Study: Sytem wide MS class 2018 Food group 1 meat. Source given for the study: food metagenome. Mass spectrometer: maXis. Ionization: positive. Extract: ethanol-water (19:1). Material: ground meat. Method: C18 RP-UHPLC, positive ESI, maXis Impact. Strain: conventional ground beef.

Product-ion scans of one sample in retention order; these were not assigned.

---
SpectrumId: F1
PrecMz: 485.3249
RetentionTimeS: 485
mz_values: [86.0966, 121.0629, 124.9996, 180.0528, 184.0736, 185.0799, 194.0670, 195.0746, 224.1067, 240.1011, 375.1721]
intensity_values: [8, 5, 9, 5, 100, 6, 10, 47, 6, 5, 9]

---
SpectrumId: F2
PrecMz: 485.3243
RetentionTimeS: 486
mz_values: [121.0656, 125.0029, 169.0734, 184.0734, 185.0724, 194.0676, 195.0750, 196.0790]
intensity_values: [5, 6, 5, 100, 4, 10, 48, 6]

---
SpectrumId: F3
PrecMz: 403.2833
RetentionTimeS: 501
mz_values: [120.0807, 121.0632, 121.0839, 133.0331, 149.0566, 150.0581, 166.0864, 184.0733, 311.1940, 401.3207, 403.2830]
intensity_values: [56, 8, 3, 2, 3, 2, 16, 4, 2, 3, 100]

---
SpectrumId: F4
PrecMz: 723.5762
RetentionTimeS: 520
mz_values: [367.2828, 368.2859, 379.2824, 380.2868]
intensity_values: [46, 11, 100, 24]

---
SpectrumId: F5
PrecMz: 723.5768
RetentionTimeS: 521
mz_values: [367.2832, 368.2867, 369.2983, 370.3017, 379.2829, 380.2863]
intensity_values: [48, 12, 27, 5, 100, 24]

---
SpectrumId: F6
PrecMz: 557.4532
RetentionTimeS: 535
mz_values: [223.0628, 224.0652, 225.0438, 281.0522, 285.0112, 287.0140, 299.0618, 301.0558, 301.2117, 302.2142, 355.0722, 356.0756, 357.0722, 371.1008]
intensity_values: [59, 18, 48, 14, 43, 14, 69, 16, 100, 23, 51, 26, 20, 14]

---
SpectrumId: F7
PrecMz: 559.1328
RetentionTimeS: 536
mz_values: [223.0650, 227.0432, 299.0633, 301.2058, 559.1326]
intensity_values: [4, 4, 6, 4, 100]

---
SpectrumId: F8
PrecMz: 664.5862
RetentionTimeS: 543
mz_values: [184.0730, 305.2462, 306.2783, 327.2281, 381.2979, 382.3021, 383.3086, 486.4285, 610.4179, 661.4639, 662.4733]
intensity_values: [9, 15, 9, 16, 100, 24, 6, 6, 5, 10, 10]

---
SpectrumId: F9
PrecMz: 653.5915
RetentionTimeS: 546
mz_values: [95.0849, 99.0257, 117.0367, 118.0367, 123.1160, 135.0472, 313.2838, 331.3041, 369.3179, 597.5694, 598.5606, 653.5891]
intensity_values: [4, 6, 100, 11, 5, 24, 6, 6, 13, 14, 6, 24]

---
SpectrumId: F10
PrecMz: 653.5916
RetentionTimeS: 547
mz_values: [83.0863, 95.0875, 99.0267, 107.0176, 117.0360, 117.0720, 118.0372, 135.0478, 267.2709, 597.5681, 598.5677, 651.4418, 653.5879]
intensity_values: [5, 8, 8, 7, 100, 4, 9, 31, 6, 14, 4, 4, 20]

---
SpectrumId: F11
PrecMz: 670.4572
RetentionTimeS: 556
mz_values: [184.0747, 341.2423, 353.2471, 670.4577]
intensity_values: [8, 2, 3, 100]

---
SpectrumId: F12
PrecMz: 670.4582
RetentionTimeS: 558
mz_values: [184.0737, 341.2432, 379.2572, 670.4570]
intensity_values: [7, 4, 4, 100]

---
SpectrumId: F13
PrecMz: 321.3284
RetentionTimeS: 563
mz_values: [70.0665, 111.0911, 319.1659, 321.3275]
intensity_values: [5, 34, 3, 100]

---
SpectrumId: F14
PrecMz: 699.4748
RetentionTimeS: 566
mz_values: [184.0770, 226.9500, 699.4784]
intensity_values: [6, 4, 100]

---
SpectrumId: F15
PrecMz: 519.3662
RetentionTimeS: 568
mz_values: [181.0844, 184.0749, 324.2725, 339.2905, 517.3185, 519.3666]
intensity_values: [4, 17, 5, 6, 5, 100]

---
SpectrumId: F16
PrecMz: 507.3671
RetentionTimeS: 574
mz_values: [85.0280, 195.1016, 251.1238, 313.2733, 507.3672]
intensity_values: [4, 6, 2, 3, 100]

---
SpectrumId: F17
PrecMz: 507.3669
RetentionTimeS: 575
mz_values: [85.0296, 184.0779, 507.3669]
intensity_values: [4, 3, 100]

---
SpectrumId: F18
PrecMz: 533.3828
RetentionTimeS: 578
mz_values: [195.1008, 533.3820]
intensity_values: [5, 100]

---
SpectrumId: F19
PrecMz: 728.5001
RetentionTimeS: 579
mz_values: [184.0739, 591.5167, 728.5002]
intensity_values: [7, 4, 100]

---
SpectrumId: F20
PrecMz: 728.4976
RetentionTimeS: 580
mz_values: [184.0761, 320.8638, 591.4969, 728.4998]
intensity_values: [6, 3, 3, 100]

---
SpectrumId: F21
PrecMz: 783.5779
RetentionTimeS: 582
mz_values: [184.0749, 301.1416, 393.2987, 394.3022, 413.2683, 414.2720]
intensity_values: [5, 4, 100, 25, 58, 15]

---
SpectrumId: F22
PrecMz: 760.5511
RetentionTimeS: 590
mz_values: [184.0738, 226.9527, 269.1701, 277.2137, 307.2993, 333.2385, 334.1387, 351.2523, 481.2413, 757.5212, 758.0202, 758.4553, 758.5238, 759.0228]
intensity_values: [26, 8, 5, 8, 11, 5, 7, 11, 10, 99, 100, 8, 54, 15]

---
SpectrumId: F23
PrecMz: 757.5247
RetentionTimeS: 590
mz_values: [184.0743, 351.2531, 369.2695, 757.5200]
intensity_values: [31, 9, 6, 100]

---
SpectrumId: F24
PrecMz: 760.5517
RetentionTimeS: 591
mz_values: [109.0997, 184.0742, 216.9218, 226.9522, 229.1440, 307.2979, 308.3065, 351.2525, 352.2596, 392.3011, 757.5208, 758.0221, 758.5252, 759.0245]
intensity_values: [5, 30, 6, 5, 5, 6, 6, 11, 4, 5, 94, 100, 56, 23]

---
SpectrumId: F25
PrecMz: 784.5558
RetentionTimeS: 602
mz_values: [184.0746, 217.0588, 313.2677, 781.5128]
intensity_values: [100, 15, 19, 17]

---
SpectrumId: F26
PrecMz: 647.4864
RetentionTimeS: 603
mz_values: [183.1743, 309.2063, 339.2943, 391.2522, 507.4438, 508.4453, 577.4437, 645.4742, 645.5350, 647.4872]
intensity_values: [5, 4, 4, 5, 66, 19, 6, 16, 6, 100]

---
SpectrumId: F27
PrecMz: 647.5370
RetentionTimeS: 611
mz_values: [209.2033, 507.4429, 508.4446, 535.4109, 577.4452, 645.4727, 645.5334, 647.5372]
intensity_values: [5, 15, 5, 6, 9, 16, 10, 100]

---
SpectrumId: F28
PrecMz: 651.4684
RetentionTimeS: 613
mz_values: [313.1858, 339.2894, 369.2033, 507.4395, 508.4499, 587.4644, 647.5009, 648.4997, 649.4969, 651.4653]
intensity_values: [11, 5, 4, 8, 4, 6, 4, 25, 24, 100]

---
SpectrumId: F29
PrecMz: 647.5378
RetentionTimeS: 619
mz_values: [167.1541, 319.2751, 335.2224, 339.2949, 479.3725, 480.3715, 507.4425, 577.4530, 579.4614, 580.4656, 645.4744, 647.5367]
intensity_values: [3, 3, 3, 4, 3, 3, 4, 7, 6, 3, 8, 100]

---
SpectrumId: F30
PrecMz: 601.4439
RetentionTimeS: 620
mz_values: [83.0854, 90.9774, 158.9647, 200.9505, 226.9495, 265.1741, 599.4738, 599.5164, 601.4471]
intensity_values: [8, 16, 29, 13, 10, 8, 10, 9, 100]
